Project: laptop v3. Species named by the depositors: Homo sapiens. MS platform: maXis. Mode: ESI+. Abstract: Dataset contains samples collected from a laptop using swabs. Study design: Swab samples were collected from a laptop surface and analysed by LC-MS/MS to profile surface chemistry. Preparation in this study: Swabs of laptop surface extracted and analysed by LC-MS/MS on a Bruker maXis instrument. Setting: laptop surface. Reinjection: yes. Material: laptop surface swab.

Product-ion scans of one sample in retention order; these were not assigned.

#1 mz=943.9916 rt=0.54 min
<peaks>
241.1346 ... 9%
285.8761 ... 7%
337.1046 ... 7%
368.9117 ... 10%
379.4543 ... 11%
415.9217 ... 10%
424.5016 ... 9%
431.7303 ... 5%
445.4804 ... 7%
463.8937 ... 11%
473.7442 ... 8%
503.8231 ... 7%
516.3388 ... 7%
538.3189 ... 10%
545.9860 ... 4%
588.8818 ... 11%
595.8609 ... 7%
620.6939 ... 7%
646.8529 ... 8%
650.3268 ... 6%
660.8759 ... 5%
677.9631 ... 7%
681.0399 ... 7%
740.4034 ... 6%
790.0222 ... 6%
794.9930 ... 9%
870.1108 ... 10%
901.9919 ... 7%
905.1145 ... 8%
908.6774 ... 6%
941.9249 ... 7%
942.1813 ... 10%
943.9928 ... 100%
</peaks>

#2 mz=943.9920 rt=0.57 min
<peaks>
87.9268 ... 11%
152.0716 ... 10%
177.9837 ... 13%
185.0721 ... 9%
283.0356 ... 10%
299.2069 ... 9%
329.0051 ... 11%
334.2047 ... 11%
384.9548 ... 10%
395.4774 ... 10%
415.0380 ... 9%
442.4930 ... 14%
453.9305 ... 10%
455.0284 ... 14%
476.9218 ... 11%
480.4893 ... 10%
480.7290 ... 9%
488.0988 ... 9%
489.5143 ... 13%
511.1422 ... 9%
524.3079 ... 9%
537.7561 ... 11%
554.8540 ... 11%
581.9926 ... 10%
625.8565 ... 11%
655.7383 ... 11%
657.9551 ... 11%
659.2819 ... 11%
675.8088 ... 8%
707.7614 ... 8%
767.8024 ... 9%
785.6631 ... 9%
902.0038 ... 9%
918.2447 ... 8%
931.9673 ... 10%
943.9922 ... 100%
</peaks>

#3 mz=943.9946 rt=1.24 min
<peaks>
164.9209 ... 13%
185.0584 ... 15%
209.0866 ... 14%
278.1690 ... 12%
325.0315 ... 11%
329.1203 ... 16%
342.9045 ... 18%
360.8893 ... 16%
366.1476 ... 10%
369.0564 ... 13%
374.8817 ... 13%
431.0030 ... 12%
449.1260 ... 14%
455.2825 ... 14%
457.8062 ... 16%
458.9854 ... 16%
479.0385 ... 17%
499.3381 ... 12%
565.9670 ... 15%
575.8109 ... 14%
578.7204 ... 11%
591.9932 ... 13%
601.9429 ... 13%
629.1135 ... 12%
631.9095 ... 11%
657.9545 ... 12%
659.9146 ... 11%
668.9198 ... 14%
677.9706 ... 11%
706.3860 ... 11%
733.9135 ... 17%
799.0789 ... 11%
858.8556 ... 12%
867.9410 ... 12%
902.0081 ... 11%
943.9894 ... 100%
</peaks>

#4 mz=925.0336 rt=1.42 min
<peaks>
229.9261 ... 4%
245.9375 ... 2%
319.9327 ... 3%
321.9297 ... 9%
339.9396 ... 2%
433.9406 ... 3%
451.9500 ... 2%
453.9498 ... 5%
545.9562 ... 3%
565.9628 ... 6%
677.9762 ... 12%
678.9711 ... 3%
789.9886 ... 11%
790.9965 ... 4%
922.0120 ... 100%
923.0127 ... 29%
</peaks>

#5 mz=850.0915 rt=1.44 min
<peaks>
192.9612 ... 12%
209.0724 ... 11%
216.9541 ... 19%
286.9359 ... 7%
321.3926 ... 9%
339.2178 ... 8%
369.0222 ... 12%
417.0495 ... 11%
420.9691 ... 11%
512.1855 ... 12%
561.7886 ... 9%
565.9814 ... 13%
567.1221 ... 8%
571.9243 ... 9%
576.0355 ... 13%
605.1819 ... 8%
664.4483 ... 10%
667.0495 ... 10%
669.3985 ... 10%
672.8601 ... 8%
675.9415 ... 11%
676.9876 ... 9%
694.6242 ... 13%
711.7766 ... 10%
728.5530 ... 9%
766.4583 ... 9%
770.0683 ... 12%
787.4752 ... 8%
788.0054 ... 8%
807.9074 ... 12%
808.0031 ... 100%
808.0686 ... 12%
808.0916 ... 24%
809.0068 ... 31%
809.0988 ... 9%
825.3729 ... 9%
</peaks>

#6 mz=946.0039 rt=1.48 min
<peaks>
108.8576 ... 4%
176.0393 ... 3%
376.3580 ... 4%
441.1556 ... 4%
468.9610 ... 4%
474.9178 ... 3%
508.0047 ... 4%
534.0047 ... 4%
636.8030 ... 3%
651.8438 ... 4%
662.4614 ... 3%
677.2052 ... 4%
688.8040 ... 3%
695.5262 ... 3%
720.6210 ... 3%
723.8112 ... 3%
738.6946 ... 3%
741.8487 ... 3%
766.9707 ... 3%
802.5458 ... 5%
808.5280 ... 3%
843.4545 ... 3%
874.0037 ... 3%
909.1928 ... 3%
921.9904 ... 3%
932.8477 ... 4%
940.9778 ... 4%
941.1987 ... 3%
942.0582 ... 3%
942.5779 ... 3%
942.7794 ... 4%
942.9198 ... 3%
943.6160 ... 3%
943.9910 ... 100%
944.1409 ... 7%
945.9952 ... 17%
</peaks>

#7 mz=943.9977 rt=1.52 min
<peaks>
166.9085 ... 11%
175.0328 ... 12%
191.9405 ... 10%
205.0808 ... 10%
221.9586 ... 12%
225.1039 ... 9%
240.9245 ... 13%
281.1652 ... 22%
322.9093 ... 9%
331.9836 ... 10%
335.9116 ... 12%
387.9762 ... 12%
399.7712 ... 11%
400.1132 ... 10%
405.0524 ... 9%
412.9704 ... 10%
433.4835 ... 11%
435.0308 ... 10%
451.4972 ... 14%
454.9900 ... 12%
480.4846 ... 11%
489.9189 ... 13%
517.8622 ... 11%
527.0156 ... 10%
540.7850 ... 10%
565.9625 ... 10%
637.9573 ... 12%
667.8303 ... 11%
674.4186 ... 9%
720.0122 ... 10%
759.3295 ... 10%
839.5202 ... 11%
861.5328 ... 9%
901.9916 ... 17%
902.0544 ... 11%
943.9915 ... 100%
</peaks>

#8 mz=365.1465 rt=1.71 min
<peaks>
119.0782 ... 71%
163.0749 ... 64%
205.1406 ... 84%
207.8694 ... 55%
209.1155 ... 39%
219.9606 ... 84%
221.8580 ... 39%
225.1129 ... 41%
243.0995 ... 100%
243.1270 ... 77%
248.1319 ... 57%
255.1277 ... 68%
260.1865 ... 80%
261.1046 ... 43%
270.9014 ... 82%
275.0638 ... 61%
275.1298 ... 64%
277.0924 ... 66%
278.9225 ... 46%
281.1685 ... 43%
284.1606 ... 84%
292.9389 ... 73%
307.1107 ... 50%
319.2040 ... 73%
321.2072 ... 66%
323.2418 ... 43%
325.0138 ... 38%
331.9474 ... 59%
342.7832 ... 36%
345.1655 ... 43%
348.1884 ... 52%
363.1216 ... 61%
363.1519 ... 43%
363.2194 ... 52%
363.2320 ... 41%
</peaks>

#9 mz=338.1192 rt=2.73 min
<peaks>
114.0867 ... 68%
123.0379 ... 64%
133.0646 ... 100%
138.0348 ... 64%
144.9814 ... 50%
163.0875 ... 97%
165.0895 ... 58%
171.9241 ... 50%
173.0732 ... 79%
191.0709 ... 66%
199.0182 ... 50%
219.1326 ... 61%
221.8934 ... 45%
227.1011 ... 48%
234.8705 ... 74%
237.1217 ... 64%
249.1445 ... 52%
253.9918 ... 84%
263.2068 ... 82%
268.1689 ... 40%
273.1050 ... 42%
277.1121 ... 44%
283.1123 ... 53%
317.1573 ... 60%
318.8842 ... 37%
321.1252 ... 64%
</peaks>

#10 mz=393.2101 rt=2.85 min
<peaks>
71.0957 ... 7%
97.0103 ... 9%
131.0653 ... 12%
141.0155 ... 9%
149.0189 ... 13%
154.9417 ... 11%
166.0414 ... 12%
179.0278 ... 10%
183.1161 ... 8%
199.0689 ... 11%
212.9980 ... 11%
255.0802 ... 13%
272.9443 ... 12%
277.1356 ... 9%
280.1693 ... 6%
322.1346 ... 11%
336.9914 ... 11%
338.1166 ... 11%
338.8226 ... 8%
391.2459 ... 11%
393.2089 ... 100%
</peaks>

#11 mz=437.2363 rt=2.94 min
<peaks>
105.0329 ... 6%
107.9714 ... 6%
126.0023 ... 6%
140.0701 ... 7%
145.0532 ... 5%
148.0332 ... 5%
152.9974 ... 7%
165.0665 ... 6%
174.0346 ... 5%
189.1655 ... 5%
197.0763 ... 5%
211.8560 ... 5%
219.0944 ... 7%
238.0995 ... 6%
249.0127 ... 6%
249.1445 ... 4%
257.2951 ... 7%
260.2249 ... 4%
265.0003 ... 4%
265.1266 ... 7%
267.1542 ... 7%
267.9606 ... 6%
273.0328 ... 6%
276.9930 ... 4%
279.0984 ... 5%
295.1961 ... 6%
322.7878 ... 3%
327.1537 ... 7%
334.1209 ... 7%
351.0829 ... 5%
354.8334 ... 8%
403.9246 ... 6%
435.2406 ... 8%
435.3526 ... 4%
437.2349 ... 100%
</peaks>

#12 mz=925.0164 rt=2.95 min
<peaks>
149.9481 ... 2%
229.9236 ... 3%
247.9320 ... 3%
250.9143 ... 3%
319.9337 ... 3%
321.9309 ... 4%
433.9377 ... 3%
453.9467 ... 3%
565.9629 ... 9%
677.9772 ... 10%
789.9906 ... 10%
790.9859 ... 2%
922.0098 ... 100%
923.0113 ... 27%
</peaks>
